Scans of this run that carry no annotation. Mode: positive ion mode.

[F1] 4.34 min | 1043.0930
strong (>30%): 462.2634 480.2780 498.2833 516.2955 538.2761 539.2870
medium (5-30%): 481.2704 499.2951 1031.5864 1032.6002

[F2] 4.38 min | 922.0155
strong (>30%): 922.0026
medium (5-30%): 462.2736 502.2762 554.1972 554.2495 555.2503 560.1828 560.2383 560.2700 561.2654

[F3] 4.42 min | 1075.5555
strong (>30%): 560.2643
medium (5-30%): 373.2357 462.2684 463.2762 520.2613 538.2820 539.2958 542.2554 561.2639 1075.5651

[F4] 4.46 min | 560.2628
strong (>30%): 560.2614
weak (<5%): 120.0858 125.0674 145.0941 201.1479 337.2478 524.2527 554.2236 557.2513 558.2471

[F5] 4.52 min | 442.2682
strong (>30%): 442.2640
medium (5-30%): 148.1234 170.0572 171.0635 199.1482 219.1873 255.2228 380.2727 381.2780 424.2549

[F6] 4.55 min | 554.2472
strong (>30%): 148.0064 554.2477
medium (5-30%): 95.0853 226.0406 413.2358 413.2607 430.3038 498.2495 517.2333 536.2455

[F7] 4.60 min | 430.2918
strong (>30%): 430.2888
medium (5-30%): 131.0948 161.1377 209.1355 225.1129 237.1646 283.1839 320.1153 395.3112

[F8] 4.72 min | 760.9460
strong (>30%): 464.2819 465.2872 504.2770 522.2858
medium (5-30%): 482.2913 486.2685 487.2624 505.2846 523.2910 524.2895

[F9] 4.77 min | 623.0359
strong (>30%): 477.9910 540.0032 558.0177 623.0325
medium (5-30%): 331.9527 393.9664 413.9748 415.9722 455.9881 475.9931

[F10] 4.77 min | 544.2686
strong (>30%): 544.2697
weak (<5%): 159.1192 227.1770 253.1904 339.2751 365.2816 490.3001 526.2588 538.2481 542.2500

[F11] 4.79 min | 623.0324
strong (>30%): 477.9874 540.0067 558.0165 623.0319
medium (5-30%): 393.9709 413.9782 415.9733 455.9890 475.9949 541.0087

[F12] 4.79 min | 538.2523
strong (>30%): 538.2498
medium (5-30%): 502.2318 520.2392 521.2505
weak (<5%): 143.0853 148.0067 208.0612 486.2491 502.1526 503.2237

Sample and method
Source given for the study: animalia
MS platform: maXis
Preparation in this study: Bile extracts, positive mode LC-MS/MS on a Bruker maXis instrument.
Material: bile
Method: positive mode LC-MS/MS, maXis
Title: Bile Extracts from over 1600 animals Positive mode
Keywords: Bile Acids, Animals, Bile Salts
